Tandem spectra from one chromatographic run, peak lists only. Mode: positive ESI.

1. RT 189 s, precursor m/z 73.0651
Peak m/z	Height
73.0653	1.00
56.9654	0.09
56.0501	0.09
55.0548	0.30
52.8905	0.06

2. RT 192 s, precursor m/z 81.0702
Peak m/z	Height
81.0702	1.00
79.0547	0.84

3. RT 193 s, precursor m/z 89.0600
Peak m/z	Height
89.0601	0.08
72.0811	0.17
72.0449	0.76
61.0290	1.00
56.9654	0.31

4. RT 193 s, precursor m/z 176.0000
Peak m/z	Height
176.0005	0.14
158.0024	0.06
157.9900	0.06
149.0228	1.00
106.9919	0.11

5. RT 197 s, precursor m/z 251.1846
Peak m/z	Height
232.9273	0.05
214.9182	0.06
193.0197	0.04
149.0231	1.00
120.0570	0.24
84.9605	0.04
72.0454	0.05
59.0497	0.24

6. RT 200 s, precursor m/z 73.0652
Peak m/z	Height
73.0653	1.00
64.2098	0.07
60.2616	0.06
57.0343	0.06
56.9654	0.11
56.4160	0.05
56.0500	0.08
55.4832	0.06
55.0549	0.51
50.6373	0.07

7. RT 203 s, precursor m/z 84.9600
Peak m/z	Height
84.9600	0.19
67.0547	0.06
67.0170	0.11
56.9654	1.00

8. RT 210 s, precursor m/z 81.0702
Peak m/z	Height
81.0702	1.00
79.0546	0.74
53.0392	0.04

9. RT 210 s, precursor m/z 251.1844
Peak m/z	Height
232.9278	0.11
214.9170	0.12
186.9222	0.05
177.0538	0.07
150.0266	0.04
149.0228	1.00
120.0567	0.21
98.9846	0.04
59.0497	0.19

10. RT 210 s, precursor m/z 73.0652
Peak m/z	Height
73.0652	1.00
70.0693	0.22
65.0189	0.24
64.2847	0.30
63.5986	0.21
60.2602	0.28
55.2779	0.21

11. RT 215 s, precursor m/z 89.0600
Peak m/z	Height
89.0602	0.07
72.0813	0.24
72.0449	0.94
61.0290	1.00
56.9655	0.14

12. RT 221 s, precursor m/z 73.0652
Peak m/z	Height
73.0653	1.00
69.5673	0.07
61.0732	0.07
56.9652	0.11
56.0500	0.11
55.0548	0.38
52.9085	0.08
52.2801	0.07
50.4540	0.07

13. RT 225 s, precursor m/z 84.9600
Peak m/z	Height
84.9600	0.11
75.0910	0.05
67.0548	0.13
67.0171	0.06
56.9655	1.00

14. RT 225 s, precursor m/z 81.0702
Peak m/z	Height
81.0702	1.00
79.0546	0.78
56.9652	0.05

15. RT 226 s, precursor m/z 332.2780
Peak m/z	Height
279.1592	0.12
205.0864	0.09
203.0464	0.12
202.0426	1.00
177.0548	0.08
149.0228	0.17

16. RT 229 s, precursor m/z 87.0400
Peak m/z	Height
79.0183	0.11
70.0657	0.34
59.0498	0.34
56.9655	1.00

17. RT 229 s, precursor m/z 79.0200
Peak m/z	Height
79.0217	0.77
70.6011	0.08
67.5103	0.16
63.9983	0.52
56.9655	1.00
55.2935	0.06
53.4183	0.07

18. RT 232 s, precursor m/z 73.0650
Peak m/z	Height
73.0653	1.00
64.3451	0.06
64.2482	0.05
56.9654	0.09
56.0502	0.09
55.0549	0.48
54.3927	0.05
52.8338	0.05
51.4802	0.05

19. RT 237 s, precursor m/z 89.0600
Peak m/z	Height
89.0602	0.07
72.0813	0.28
72.0449	0.99
61.0290	1.00
56.9654	0.39

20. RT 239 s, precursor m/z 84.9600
Peak m/z	Height
84.9600	0.35
67.0548	0.16
67.0171	0.07
66.0429	0.06
56.9655	1.00

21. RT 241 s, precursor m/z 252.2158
Peak m/z	Height
240.9393	0.06
212.0364	0.08
150.0262	0.10
149.0229	1.00
138.9391	0.06
120.0567	0.12
115.0590	0.05
111.0793	0.07
101.0596	0.10
98.9844	0.08
98.1036	0.05
59.0497	0.14
55.0714	0.05

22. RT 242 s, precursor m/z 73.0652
Peak m/z	Height
73.0652	1.00
62.6900	0.08
58.3680	0.08
55.0549	0.17
54.0811	0.08
53.7816	0.06

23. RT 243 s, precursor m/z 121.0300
Peak m/z	Height
121.0280	0.04
102.9702	0.08
93.0700	0.08
84.9600	1.00
56.9655	0.05

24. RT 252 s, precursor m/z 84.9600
Peak m/z	Height
84.9600	0.31
80.0336	0.06
67.0548	0.14
67.0170	0.08
56.9654	1.00

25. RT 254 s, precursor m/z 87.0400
Peak m/z	Height
79.0183	0.09
70.0655	0.27
59.0497	0.20
56.9654	1.00

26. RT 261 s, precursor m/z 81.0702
Peak m/z	Height
81.0703	1.00
79.0547	0.65

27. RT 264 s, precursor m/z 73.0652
Peak m/z	Height
73.0652	1.00
56.0500	0.16
55.0548	0.36

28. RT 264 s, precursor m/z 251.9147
Peak m/z	Height
233.1896	0.06
232.9277	0.05
214.9169	0.05
150.0264	0.07
149.0229	1.00
137.0957	0.05
120.0569	0.17
113.9640	0.05
101.0597	0.08
98.9845	0.08
59.0495	0.19

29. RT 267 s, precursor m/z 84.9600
Peak m/z	Height
84.9602	0.40
67.0547	0.14
67.0171	0.12
57.0342	0.06
56.9655	1.00

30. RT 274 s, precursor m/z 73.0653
Peak m/z	Height
73.0653	1.00
57.0336	0.07
56.9653	0.10
56.0501	0.16
55.0548	0.46
51.4449	0.07

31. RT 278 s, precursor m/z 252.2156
Peak m/z	Height
230.0478	0.09
210.9494	0.10
166.2123	0.06
150.0265	0.16
149.0230	1.00
120.0571	0.14
113.9639	0.13
101.0596	0.13
59.0498	0.16

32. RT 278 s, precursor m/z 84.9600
Peak m/z	Height
84.9599	0.36
67.0546	0.11
67.0171	0.09
57.0339	0.05
56.9654	1.00

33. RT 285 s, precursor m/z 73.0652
Peak m/z	Height
73.0652	1.00
67.1687	0.07
56.9654	0.11
56.2930	0.08
55.0549	0.46
51.4815	0.09

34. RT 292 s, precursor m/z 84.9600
Peak m/z	Height
84.9601	0.39
67.0547	0.09
67.0171	0.10
56.9655	1.00

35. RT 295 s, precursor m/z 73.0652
Peak m/z	Height
73.0652	1.00
59.1365	0.07
56.9652	0.10
56.0500	0.15
55.0548	0.38
53.8186	0.05
51.7274	0.05
50.4483	0.05

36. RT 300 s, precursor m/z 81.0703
Peak m/z	Height
81.0702	1.00
79.0545	0.70
63.8970	0.04
56.9654	0.04

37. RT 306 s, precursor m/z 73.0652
Peak m/z	Height
73.0653	1.00
62.7115	0.08
56.0502	0.12
55.0548	0.39
53.8012	0.08
53.0101	0.07
52.4508	0.07
50.6361	0.07

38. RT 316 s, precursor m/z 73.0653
Peak m/z	Height
73.0652	1.00
57.0705	0.06
56.9653	0.08
56.0501	0.11
55.9283	0.06
55.0549	0.31
53.8609	0.04
52.6755	0.04

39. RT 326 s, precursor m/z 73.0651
Peak m/z	Height
73.0653	1.00
59.9698	0.05
57.7497	0.04
56.9656	0.06
56.0500	0.05
55.0548	0.32
53.7982	0.05

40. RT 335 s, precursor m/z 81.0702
Peak m/z	Height
81.0703	1.00
79.0546	0.71
69.0934	0.04

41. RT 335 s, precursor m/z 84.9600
Peak m/z	Height
84.9599	0.48
67.0547	0.14
67.0170	0.09
65.0390	0.06
56.9655	1.00

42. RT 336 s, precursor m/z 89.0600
Peak m/z	Height
89.0600	0.08
72.0812	0.27
72.0448	1.00
61.0290	0.81
56.9654	0.30

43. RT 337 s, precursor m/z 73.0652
Peak m/z	Height
73.0653	1.00
56.9656	0.07
55.0548	0.33
53.4187	0.07
51.6679	0.05
50.9885	0.06

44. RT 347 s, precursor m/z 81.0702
Peak m/z	Height
81.0702	1.00
79.0546	0.77
53.0391	0.04

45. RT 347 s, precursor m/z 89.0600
Peak m/z	Height
89.0602	0.09
72.0812	0.24
72.0448	1.00
61.0290	0.89
56.9654	0.30

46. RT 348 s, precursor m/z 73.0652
Peak m/z	Height
73.0653	1.00
56.9654	0.13
56.6231	0.05
56.0501	0.16
55.0548	0.40

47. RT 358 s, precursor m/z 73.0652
Peak m/z	Height
73.0652	1.00
63.1399	0.07
60.2617	0.08
56.8980	0.06
56.0501	0.16
55.3546	0.07
55.0548	0.32

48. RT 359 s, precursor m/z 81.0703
Peak m/z	Height
81.0702	1.00
79.0545	0.84

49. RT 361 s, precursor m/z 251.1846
Peak m/z	Height
232.9278	0.13
214.9179	0.14
149.0230	1.00
120.0569	0.17
98.9846	0.13
59.0498	0.19

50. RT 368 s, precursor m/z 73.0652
Peak m/z	Height
73.0653	1.00
56.0501	0.10
55.0549	0.19

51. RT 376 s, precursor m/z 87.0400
Peak m/z	Height
70.0657	0.44
59.0497	0.20
56.9655	1.00

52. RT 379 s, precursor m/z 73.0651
Peak m/z	Height
73.0652	1.00
69.8606	0.06
56.9654	0.07
56.0501	0.11
55.6652	0.05
55.0549	0.29
53.4174	0.06

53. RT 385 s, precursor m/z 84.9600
Peak m/z	Height
84.9602	0.40
68.9930	0.07
67.0547	0.19
67.0170	0.10
56.9654	1.00

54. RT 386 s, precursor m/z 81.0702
Peak m/z	Height
81.0703	1.00
79.0546	0.69
52.9028	0.04

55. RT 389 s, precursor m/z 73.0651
Peak m/z	Height
73.0652	1.00
65.4345	0.06
57.0340	0.06
56.0501	0.10
55.0547	0.46
53.0387	0.08
53.0204	0.05
51.1842	0.07

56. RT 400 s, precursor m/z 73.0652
Peak m/z	Height
73.0653	1.00
55.0548	0.39
52.6110	0.07

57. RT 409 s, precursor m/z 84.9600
Peak m/z	Height
84.9601	0.23
72.9160	0.12
67.0548	0.18
67.0169	0.12
56.9655	1.00

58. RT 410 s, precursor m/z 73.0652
Peak m/z	Height
73.0652	1.00
63.6916	0.05
62.6906	0.08
60.2625	0.07
56.0500	0.07
55.5893	0.06
55.0548	0.17
53.3811	0.05

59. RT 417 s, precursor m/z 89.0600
Peak m/z	Height
89.0598	0.08
72.0813	0.27
72.0449	1.00
61.0290	0.62
56.9653	0.23

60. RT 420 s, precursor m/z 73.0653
Peak m/z	Height
73.0653	1.00
58.2382	0.11
56.0500	0.15
55.6080	0.13
55.0548	0.24
54.1827	0.10

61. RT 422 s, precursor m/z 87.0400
Peak m/z	Height
72.9136	0.08
70.0656	0.39
59.0496	0.12
56.9655	1.00

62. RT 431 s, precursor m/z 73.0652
Peak m/z	Height
73.0654	1.00
70.3174	0.12
59.0500	0.12
52.5681	0.11
50.6360	0.12
50.1995	0.11

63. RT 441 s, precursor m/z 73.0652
Peak m/z	Height
73.0653	1.00
68.2863	0.12
61.5727	0.10
58.7378	0.11
55.0549	0.20
53.4221	0.08
51.4927	0.12
51.2788	0.08

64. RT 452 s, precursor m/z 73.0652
Peak m/z	Height
73.0652	1.00
68.1106	0.12
64.7556	0.10
57.1997	0.09
56.0500	0.12
50.6343	0.08

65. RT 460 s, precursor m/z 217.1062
Peak m/z	Height
217.1050	0.89
173.0803	0.82
155.0696	0.72
131.0014	0.06
129.0697	0.28
111.1168	0.51
111.0439	0.42
101.0600	0.14
89.0600	0.27
83.0858	0.06
83.0494	0.18
73.0653	0.05
69.0704	1.00
55.0548	0.13

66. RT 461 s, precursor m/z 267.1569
Peak m/z	Height
267.1555	0.85
250.1151	0.06
249.1480	0.05
249.1396	0.05
249.1113	1.00
204.0783	0.04
189.0909	0.07
187.0747	0.11
161.0960	0.05
159.0801	0.19
149.0235	0.06
131.0856	0.07
98.9845	0.28

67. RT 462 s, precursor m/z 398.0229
Peak m/z	Height
345.9743	0.25
344.9744	1.00
326.9651	0.14

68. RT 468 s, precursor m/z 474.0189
Peak m/z	Height
404.9435	0.15
403.9638	0.28
403.0149	0.04
402.9634	1.00

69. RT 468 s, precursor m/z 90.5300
Peak m/z	Height
72.0813	0.62
65.0391	0.09
56.9654	1.00

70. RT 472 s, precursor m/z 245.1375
Peak m/z	Height
245.1366	0.70
227.1275	0.44
189.1119	0.36
171.1009	0.58
141.0912	0.22
135.0802	0.17
125.0958	1.00
111.0441	0.18
107.0857	0.25
97.1013	0.69
83.0859	0.16
69.0340	0.07
67.0548	0.09
55.0549	0.20

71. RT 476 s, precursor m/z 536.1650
Peak m/z	Height
482.9194	0.07
455.7512	0.07
416.0422	0.09
344.9756	0.27
300.0603	0.13
299.0607	1.00
281.0511	0.57
245.1911	0.07
239.0944	0.07
212.2265	0.08
190.8133	0.06
167.0554	0.14
149.0444	0.44
73.0472	0.16

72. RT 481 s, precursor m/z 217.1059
Peak m/z	Height
217.1054	0.83
199.0957	0.06
173.0806	0.80
155.0700	1.00
131.0014	0.05
129.0695	0.27
129.0544	0.07
111.1170	0.43
111.0441	0.46
101.0598	0.11
95.0861	0.10
89.0601	0.12
83.0494	0.19
69.0705	0.74

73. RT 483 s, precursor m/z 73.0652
Peak m/z	Height
73.0653	1.00
71.1046	0.08
59.3150	0.08
58.8460	0.07
56.9575	0.07
56.0503	0.13

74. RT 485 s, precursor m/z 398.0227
Peak m/z	Height
345.9731	0.18
344.9745	1.00
326.9650	0.15

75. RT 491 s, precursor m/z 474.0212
Peak m/z	Height
404.9431	0.16
403.9628	0.31
402.9623	1.00

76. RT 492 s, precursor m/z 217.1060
Peak m/z	Height
217.1054	1.00
199.1326	0.09
173.0804	0.76
155.0699	0.82
129.0699	0.18
129.0544	0.09
111.1168	0.34
111.0441	0.41
109.1010	0.09
101.0598	0.13
89.0598	0.11
83.0495	0.16
69.0705	0.55
67.0546	0.09

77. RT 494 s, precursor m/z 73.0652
Peak m/z	Height
73.0653	1.00
59.8779	0.08
56.0500	0.08
53.9225	0.07
53.4236	0.09
51.4848	0.09

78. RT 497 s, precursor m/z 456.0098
Peak m/z	Height
404.9411	0.18
403.9645	0.19
402.9633	1.00
351.7605	0.05
267.3335	0.05
251.7432	0.05
243.2804	0.05

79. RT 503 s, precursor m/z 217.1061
Peak m/z	Height
217.1049	1.00
199.0963	0.04
174.0840	0.05
173.0802	0.90
155.0696	0.74
129.0694	0.18
111.1167	0.29
111.0440	0.45
101.0596	0.05
95.0858	0.04
89.0598	0.11
83.0857	0.06
83.0495	0.13
69.0704	0.47

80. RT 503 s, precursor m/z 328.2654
Peak m/z	Height
304.2297	0.15
286.2190	0.10
117.0727	0.20
98.9843	1.00
93.0369	0.26
75.0265	0.90

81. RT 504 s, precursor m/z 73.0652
Peak m/z	Height
73.0652	1.00
55.0550	0.12
52.7033	0.13

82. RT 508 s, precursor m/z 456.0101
Peak m/z	Height
404.9407	0.13
403.9628	0.28
402.9626	1.00

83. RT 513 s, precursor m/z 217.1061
Peak m/z	Height
217.1053	1.00
199.0966	0.10
173.0806	0.79
155.0699	0.85
135.1167	0.06
129.1278	0.04
129.0695	0.21
129.0543	0.04
111.1170	0.30
111.0442	0.39
101.0600	0.06
89.0600	0.13
83.0497	0.19
69.0705	0.53

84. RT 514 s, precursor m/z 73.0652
Peak m/z	Height
73.0653	1.00
57.5648	0.11
56.0502	0.27
55.0548	0.10
53.4180	0.10

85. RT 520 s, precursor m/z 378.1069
Peak m/z	Height
361.0992	0.13
360.0956	1.00
301.0835	0.12
209.1158	0.05
157.0819	0.07
100.1124	0.10

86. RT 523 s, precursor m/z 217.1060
Peak m/z	Height
217.1049	1.00
173.0803	0.80
155.0697	0.77
129.0699	0.16
129.0549	0.12
125.0961	0.18
111.1169	0.31
111.0440	0.47
107.0858	0.06
101.0599	0.10
97.1011	0.19
89.0602	0.10
83.0496	0.19
69.0704	0.50

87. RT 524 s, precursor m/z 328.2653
Peak m/z	Height
304.2292	0.18
286.2190	0.12
117.0730	0.18
98.9843	0.36
93.0369	0.34
75.0266	1.00

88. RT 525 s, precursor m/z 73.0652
Peak m/z	Height
73.0653	1.00
64.6955	0.09
54.2801	0.10

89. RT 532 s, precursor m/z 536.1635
Peak m/z	Height
486.5412	0.11
463.4123	0.08
344.9755	0.16
300.0618	0.11
299.0606	1.00
281.0512	0.34
169.1237	0.07
167.0555	0.11
149.0450	0.38
139.1568	0.07
73.0473	0.12

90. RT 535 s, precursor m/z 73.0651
Peak m/z	Height
73.0651	1.00
56.0500	0.10
50.6357	0.08

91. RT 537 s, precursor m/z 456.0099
Peak m/z	Height
404.9424	0.16
403.9642	0.29
402.9628	1.00
89.0600	0.10

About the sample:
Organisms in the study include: Bacteria, Fungi
Mass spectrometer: Q Exactive Plus
Material: building material coupon swab
Setting: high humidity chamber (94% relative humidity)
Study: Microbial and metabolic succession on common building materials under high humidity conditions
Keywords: metabolomics, built environment
Accession: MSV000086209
